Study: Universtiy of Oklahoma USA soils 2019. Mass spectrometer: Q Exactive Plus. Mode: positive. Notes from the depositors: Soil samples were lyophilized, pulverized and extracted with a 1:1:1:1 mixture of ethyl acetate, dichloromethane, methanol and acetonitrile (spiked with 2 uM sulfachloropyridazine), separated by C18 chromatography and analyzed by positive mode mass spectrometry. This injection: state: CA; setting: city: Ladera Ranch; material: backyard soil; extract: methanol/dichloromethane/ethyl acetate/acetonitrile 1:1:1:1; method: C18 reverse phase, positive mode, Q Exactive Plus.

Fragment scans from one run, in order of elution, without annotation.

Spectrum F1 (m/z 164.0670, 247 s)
81.9454 : 3% | 82.0142 : 20% | 100.0246 : 100% | 117.9662 : 3% | 118.0351 : 25% | 123.0404 : 16% | 140.0295 : 5% | 140.9818 : 13% | 141.0248 : 33% | 164.0703 : 4%

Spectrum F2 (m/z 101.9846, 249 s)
56.9655 : 100% | 70.0131 : 14% | 79.0183 : 52% | 88.0235 : 25%

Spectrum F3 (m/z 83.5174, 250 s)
56.0501 : 100% | 68.6224 : 10% | 71.1908 : 31%

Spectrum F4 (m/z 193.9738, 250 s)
58.0658 : 26% | 107.0493 : 18% | 135.0439 : 100%

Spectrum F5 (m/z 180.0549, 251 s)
54.0345 : 4% | 56.9655 : 100% | 84.9602 : 2% | 97.9916 : 30% | 116.0019 : 17% | 139.0177 : 3% | 156.9741 : 3% | 174.9847 : 23%

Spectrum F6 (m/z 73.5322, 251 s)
56.0502 : 100% | 57.0341 : 39% | 57.0704 : 6% | 62.1401 : 4% | 63.2398 : 4% | 70.9127 : 8% | 70.9162 : 12%

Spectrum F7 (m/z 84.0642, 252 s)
56.0502 : 100% | 67.0547 : 3%

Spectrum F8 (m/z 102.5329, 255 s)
56.9655 : 100% | 70.0132 : 8% | 79.0183 : 41% | 88.0234 : 21%

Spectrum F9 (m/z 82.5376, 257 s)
55.0549 : 100% | 56.9654 : 48% | 67.0420 : 25%

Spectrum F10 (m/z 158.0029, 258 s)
56.9654 : 3% | 78.9975 : 20% | 97.0079 : 60% | 106.9921 : 54% | 112.1121 : 4% | 120.0236 : 6% | 125.0024 : 100% | 130.0079 : 10% | 148.0182 : 10% | 158.0025 : 3%

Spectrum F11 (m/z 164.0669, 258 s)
54.0346 : 3% | 58.0658 : 2% | 82.0143 : 18% | 100.0246 : 100% | 118.0349 : 26% | 123.0404 : 19% | 140.0298 : 6% | 140.9830 : 6% | 141.0247 : 39% | 141.0505 : 6%

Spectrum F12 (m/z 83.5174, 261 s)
51.6384 : 14% | 56.0501 : 100% | 59.1273 : 18% | 76.7286 : 16% | 79.1115 : 15%

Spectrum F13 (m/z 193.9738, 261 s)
58.0658 : 24% | 107.0493 : 18% | 135.0439 : 100%

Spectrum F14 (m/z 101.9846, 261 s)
56.9655 : 100% | 70.0131 : 18% | 79.0183 : 54% | 88.0235 : 22%

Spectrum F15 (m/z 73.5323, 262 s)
56.0502 : 100% | 56.0581 : 21% | 57.0341 : 34% | 57.0707 : 12% | 71.8775 : 7%

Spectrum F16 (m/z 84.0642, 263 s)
56.0502 : 100% | 67.0549 : 7% | 69.0578 : 2%

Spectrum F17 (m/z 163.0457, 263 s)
80.9456 : 11% | 84.9602 : 6% | 98.9559 : 3% | 105.0337 : 11% | 116.9663 : 18% | 122.0192 : 8% | 138.0339 : 7% | 139.9819 : 32% | 140.0296 : 100% | 163.0457 : 53%

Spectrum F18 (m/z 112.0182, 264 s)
56.9655 : 43% | 61.0403 : 23% | 68.0080 : 30% | 70.0655 : 6% | 75.8780 : 5% | 77.0132 : 100% | 86.0185 : 21% | 89.0024 : 89% | 98.0075 : 30% | 100.0289 : 8%

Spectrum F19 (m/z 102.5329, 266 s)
56.9655 : 100% | 70.0130 : 8% | 71.0577 : 3% | 79.0184 : 50% | 88.0236 : 22%

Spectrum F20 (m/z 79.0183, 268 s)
51.1507 : 5% | 56.8249 : 4% | 57.1541 : 4% | 61.0113 : 18% | 63.9984 : 52% | 71.3888 : 6% | 71.6483 : 5% | 73.8474 : 5% | 79.0217 : 100%

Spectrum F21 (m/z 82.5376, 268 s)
55.0550 : 100% | 56.9655 : 52% | 71.0297 : 37%

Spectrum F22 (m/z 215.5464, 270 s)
56.9655 : 100% | 82.9954 : 44% | 97.9917 : 52% | 110.0061 : 23% | 113.0041 : 22% | 116.0018 : 21% | 122.0093 : 32% | 145.0117 : 20% | 168.9953 : 28% | 198.0581 : 16%

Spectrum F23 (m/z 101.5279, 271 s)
56.9654 : 100% | 70.0131 : 20% | 79.0183 : 56% | 88.0235 : 16%

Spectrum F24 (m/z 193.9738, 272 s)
56.9654 : 3% | 58.0658 : 28% | 107.0493 : 15% | 135.0440 : 100%

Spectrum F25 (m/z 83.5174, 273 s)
55.0547 : 22% | 56.0501 : 100% | 71.8794 : 25%

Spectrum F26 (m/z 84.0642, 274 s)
56.0502 : 100%

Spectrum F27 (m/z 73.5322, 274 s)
53.1265 : 5% | 53.8493 : 6% | 56.0502 : 100% | 56.0581 : 13% | 57.0342 : 49% | 57.0706 : 8% | 60.2991 : 5% | 60.7599 : 5% | 70.4292 : 33%

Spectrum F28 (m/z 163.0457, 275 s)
80.9455 : 11% | 84.9601 : 6% | 98.9560 : 3% | 105.0337 : 12% | 116.9663 : 18% | 122.0192 : 9% | 138.0341 : 8% | 139.9821 : 31% | 140.0296 : 100% | 163.0457 : 53%

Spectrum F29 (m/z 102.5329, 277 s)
56.9655 : 100% | 70.0131 : 10% | 79.0183 : 42% | 88.0235 : 22%

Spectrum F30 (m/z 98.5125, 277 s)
56.9655 : 100% | 70.0657 : 3%

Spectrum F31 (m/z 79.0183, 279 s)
50.6810 : 4% | 53.8439 : 5% | 61.0113 : 27% | 63.9984 : 57% | 69.2269 : 5% | 79.0217 : 100%

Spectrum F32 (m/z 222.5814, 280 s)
54.0346 : 9% | 56.9655 : 26% | 103.0069 : 14% | 176.9804 : 100% | 181.9858 : 9% | 184.0279 : 9% | 188.0229 : 16% | 194.9911 : 13% | 199.9964 : 75% | 202.0386 : 18%

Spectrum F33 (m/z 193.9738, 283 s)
58.0658 : 26% | 107.0493 : 18% | 135.0439 : 100% | 152.9467 : 2% | 170.9574 : 2%

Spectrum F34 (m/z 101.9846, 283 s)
56.9655 : 100% | 70.0131 : 15% | 79.0183 : 54% | 88.0235 : 25%

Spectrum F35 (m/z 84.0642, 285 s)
56.0502 : 100% | 67.0549 : 2%

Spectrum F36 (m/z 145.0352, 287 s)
60.9871 : 4% | 78.9975 : 6% | 84.9602 : 2% | 97.0079 : 10% | 104.0087 : 3% | 121.9662 : 5% | 122.0193 : 100% | 145.0350 : 12%

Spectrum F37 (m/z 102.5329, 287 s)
56.9655 : 100% | 70.0130 : 11% | 79.0183 : 52% | 88.0235 : 22%

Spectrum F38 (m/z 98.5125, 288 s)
56.9655 : 100% | 70.0658 : 3%

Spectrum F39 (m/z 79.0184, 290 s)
53.8721 : 4% | 61.0113 : 10% | 62.9070 : 4% | 63.9984 : 55% | 79.0216 : 100%

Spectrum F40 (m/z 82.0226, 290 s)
56.9655 : 100% | 58.5056 : 4% | 67.5104 : 26% | 71.3060 : 2% | 71.3093 : 3% | 74.1907 : 2% | 76.5158 : 5% | 79.0184 : 10%

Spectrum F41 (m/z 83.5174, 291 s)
56.0501 : 100% | 69.9777 : 18% | 73.0432 : 25%

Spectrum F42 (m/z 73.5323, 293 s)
54.4228 : 6% | 55.0550 : 6% | 56.0502 : 100% | 57.0342 : 46% | 57.0706 : 7% | 60.2836 : 5% | 62.5418 : 6% | 71.5665 : 6%

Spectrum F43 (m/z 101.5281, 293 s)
56.9655 : 100% | 70.0131 : 18% | 79.0183 : 51% | 88.0235 : 15%

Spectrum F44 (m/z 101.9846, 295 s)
56.9655 : 100% | 70.0131 : 13% | 79.0184 : 47% | 88.0235 : 24%

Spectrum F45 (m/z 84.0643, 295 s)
56.0502 : 100% | 67.0546 : 4% | 70.9679 : 6%

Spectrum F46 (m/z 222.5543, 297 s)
56.9654 : 18% | 97.9917 : 6% | 122.0091 : 4% | 158.9694 : 6% | 171.9917 : 4% | 174.9847 : 5% | 176.9804 : 100% | 181.9857 : 8% | 194.9910 : 14% | 199.9964 : 76%

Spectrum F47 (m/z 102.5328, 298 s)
56.9655 : 100% | 70.0132 : 9% | 79.0184 : 34% | 88.0236 : 19%

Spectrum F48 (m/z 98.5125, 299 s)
56.9655 : 100% | 70.0658 : 3%

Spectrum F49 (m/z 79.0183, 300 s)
60.2396 : 4% | 61.0113 : 25% | 62.0190 : 6% | 63.9983 : 62% | 70.6487 : 23% | 79.0218 : 100%

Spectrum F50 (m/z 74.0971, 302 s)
56.0502 : 12% | 57.0342 : 6% | 57.0705 : 2% | 74.0969 : 100%

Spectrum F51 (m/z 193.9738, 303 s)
56.9655 : 2% | 58.0658 : 25% | 107.0493 : 19% | 135.0440 : 100% | 152.9471 : 2%

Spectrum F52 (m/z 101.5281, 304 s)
56.9655 : 100% | 70.0131 : 18% | 79.0183 : 54% | 88.0235 : 15%

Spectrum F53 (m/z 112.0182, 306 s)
54.0236 : 5% | 56.9655 : 52% | 61.0404 : 27% | 68.0081 : 28% | 68.0118 : 6% | 77.0132 : 100% | 86.0185 : 37% | 89.0025 : 76% | 95.0242 : 8% | 98.0077 : 49%

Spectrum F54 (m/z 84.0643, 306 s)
56.0502 : 100% | 67.0547 : 4%

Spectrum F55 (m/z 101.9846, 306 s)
56.9655 : 100% | 70.0131 : 12% | 79.0184 : 54% | 88.0235 : 24%

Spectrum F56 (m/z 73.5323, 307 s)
54.7129 : 6% | 55.0549 : 11% | 56.0502 : 100% | 56.0583 : 14% | 57.0342 : 35% | 57.0702 : 6% | 70.0739 : 14% | 70.0780 : 32%

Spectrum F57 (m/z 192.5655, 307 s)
56.9655 : 30% | 111.9990 : 9% | 121.0046 : 54% | 128.0191 : 8% | 130.0099 : 100% | 133.0647 : 7% | 139.0151 : 20% | 144.0196 : 22% | 149.0235 : 12% | 153.0256 : 28%

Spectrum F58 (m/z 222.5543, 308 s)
56.9655 : 11% | 97.9916 : 3% | 149.0232 : 17% | 158.9696 : 6% | 174.9850 : 4% | 176.9804 : 100% | 177.0545 : 4% | 181.9857 : 8% | 194.9910 : 15% | 199.9964 : 78%

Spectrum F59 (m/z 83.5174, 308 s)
56.0502 : 100% | 57.2894 : 50% | 73.1243 : 40% | 75.7918 : 47%

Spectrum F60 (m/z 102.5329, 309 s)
56.9655 : 100% | 70.0132 : 11% | 71.0584 : 3% | 79.0184 : 44% | 88.0236 : 19%

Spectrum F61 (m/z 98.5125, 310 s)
56.9655 : 100% | 70.0656 : 3%

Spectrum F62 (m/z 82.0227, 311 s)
56.9655 : 100% | 79.0183 : 4%

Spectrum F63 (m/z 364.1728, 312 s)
84.9602 : 18% | 180.1385 : 5% | 294.8997 : 6% | 304.1521 : 35% | 312.9113 : 7% | 320.9010 : 5% | 322.8977 : 27% | 338.9101 : 4% | 340.9062 : 42% | 364.1725 : 100%

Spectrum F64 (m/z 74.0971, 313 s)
56.0502 : 12% | 57.0342 : 4% | 57.0706 : 3% | 70.8951 : 1% | 74.0969 : 100%

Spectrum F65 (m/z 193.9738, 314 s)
56.9655 : 3% | 58.0658 : 26% | 91.0546 : 3% | 107.0493 : 16% | 135.0440 : 100% | 152.9471 : 3% | 170.9576 : 3% | 176.0705 : 3%

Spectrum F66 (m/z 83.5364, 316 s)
56.0502 : 100% | 62.6732 : 17% | 67.9225 : 16% | 71.7307 : 27% | 71.7341 : 19% | 73.3435 : 17% | 77.1801 : 19%

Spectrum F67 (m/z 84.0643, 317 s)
56.0502 : 100% | 67.0548 : 4%

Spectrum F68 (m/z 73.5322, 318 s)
56.0502 : 100% | 57.0342 : 36% | 57.0703 : 6%

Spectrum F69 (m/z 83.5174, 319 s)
53.6014 : 11% | 54.1013 : 9% | 56.0500 : 44% | 69.7339 : 100%

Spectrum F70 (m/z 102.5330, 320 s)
56.9655 : 100% | 70.0132 : 8% | 79.0184 : 46% | 88.0237 : 22%

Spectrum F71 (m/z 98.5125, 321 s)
56.9655 : 100% | 70.0658 : 3%

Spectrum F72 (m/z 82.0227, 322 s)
56.9655 : 100% | 67.0424 : 4% | 67.5104 : 26% | 70.2247 : 19% | 76.5157 : 5%

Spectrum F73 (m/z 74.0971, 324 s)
56.0502 : 10% | 57.0342 : 4% | 57.0705 : 2% | 74.0970 : 100%

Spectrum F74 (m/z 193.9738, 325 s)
56.9654 : 4% | 58.0658 : 27% | 107.0494 : 18% | 134.0598 : 2% | 135.0440 : 100% | 151.0632 : 4% | 152.9469 : 3% | 166.0858 : 7% | 170.9580 : 3% | 179.0937 : 4%

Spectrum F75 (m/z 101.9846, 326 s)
56.9655 : 100% | 70.0131 : 16% | 79.0184 : 53% | 88.0236 : 26%

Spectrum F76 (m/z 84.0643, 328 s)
56.0502 : 100% | 67.0551 : 3%

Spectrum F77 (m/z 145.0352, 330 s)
60.9871 : 4% | 62.9296 : 3% | 78.9976 : 6% | 84.9600 : 2% | 97.0079 : 11% | 104.0088 : 4% | 121.9662 : 7% | 122.0193 : 100% | 140.0294 : 2% | 145.0351 : 16%

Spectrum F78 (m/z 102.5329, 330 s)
56.9655 : 100% | 70.0132 : 13% | 79.0184 : 44% | 88.0234 : 18%

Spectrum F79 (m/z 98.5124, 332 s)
56.9655 : 100% | 70.0656 : 5%

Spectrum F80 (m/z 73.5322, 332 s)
56.0502 : 100% | 56.0582 : 16% | 57.0342 : 39% | 57.0705 : 13% | 70.7518 : 6% | 70.7555 : 33%

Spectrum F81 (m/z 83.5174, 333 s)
55.0550 : 17% | 56.0501 : 100%

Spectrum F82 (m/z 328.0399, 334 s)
56.9654 : 6% | 70.0341 : 26% | 114.0550 : 5% | 146.9959 : 5% | 156.0656 : 9% | 165.0066 : 14% | 212.1275 : 6% | 254.1377 : 19% | 281.9382 : 5% | 328.0390 : 100%

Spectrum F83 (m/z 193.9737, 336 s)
56.9654 : 3% | 58.0658 : 24% | 107.0493 : 15% | 135.0440 : 100% | 152.9467 : 3% | 170.9583 : 3%

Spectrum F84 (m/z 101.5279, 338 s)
56.9654 : 100% | 59.0610 : 3% | 70.0131 : 17% | 79.0183 : 51% | 88.0235 : 15%

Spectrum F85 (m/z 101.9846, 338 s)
56.9655 : 100% | 70.0131 : 17% | 79.0183 : 52% | 88.0235 : 27%

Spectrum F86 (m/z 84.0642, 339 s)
56.0502 : 100% | 67.0547 : 4% | 69.0579 : 2% | 71.8798 : 3%

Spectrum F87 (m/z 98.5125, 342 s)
56.9655 : 100% | 57.0454 : 3% | 70.0657 : 4%

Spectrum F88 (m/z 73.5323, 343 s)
55.0549 : 9% | 56.0502 : 100% | 57.0342 : 37% | 57.0706 : 8% | 70.0360 : 35%

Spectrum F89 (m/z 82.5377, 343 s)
52.3169 : 16% | 55.0549 : 90% | 56.9656 : 26% | 62.4863 : 16% | 70.3548 : 100% | 80.7888 : 16%

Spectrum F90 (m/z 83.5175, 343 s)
56.0501 : 100% | 72.9331 : 18% | 79.0668 : 18%

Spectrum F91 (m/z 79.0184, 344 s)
61.0113 : 22% | 63.9984 : 64% | 68.3263 : 5% | 71.2977 : 7% | 71.3009 : 9% | 71.4579 : 6% | 79.0218 : 100%

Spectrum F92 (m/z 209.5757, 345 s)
56.9655 : 90% | 70.9810 : 32% | 84.9600 : 81% | 97.9916 : 33% | 105.0337 : 49% | 116.0020 : 21% | 165.0698 : 29% | 176.9805 : 64% | 186.9646 : 100% | 197.0958 : 79%

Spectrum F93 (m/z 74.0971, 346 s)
56.0502 : 11% | 57.0342 : 4% | 57.0705 : 2% | 71.0729 : 1% | 74.0969 : 100%

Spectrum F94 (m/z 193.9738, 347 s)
58.0658 : 27% | 107.0492 : 18% | 135.0439 : 100% | 152.9468 : 3% | 170.9573 : 3% | 176.0704 : 2%

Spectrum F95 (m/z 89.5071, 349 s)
61.0291 : 10% | 70.0657 : 4% | 72.0449 : 9% | 72.0813 : 100%

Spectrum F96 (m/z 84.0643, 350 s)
56.0502 : 100%

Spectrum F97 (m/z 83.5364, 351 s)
56.0501 : 100% | 56.1557 : 19% | 66.7268 : 22% | 70.2421 : 18% | 70.2656 : 65% | 70.2695 : 58% | 74.1490 : 22% | 75.7446 : 19%

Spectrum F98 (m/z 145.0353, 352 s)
60.9872 : 4% | 62.9298 : 4% | 78.9976 : 6% | 84.9601 : 3% | 97.0079 : 13% | 104.0090 : 4% | 121.9662 : 11% | 122.0193 : 100% | 140.0297 : 3% | 145.0351 : 21%

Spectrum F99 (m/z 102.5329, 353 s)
56.9655 : 100% | 70.0131 : 10% | 79.0184 : 37% | 88.0236 : 15%

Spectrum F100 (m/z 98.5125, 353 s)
56.9655 : 100% | 57.0454 : 3% | 70.0657 : 5%
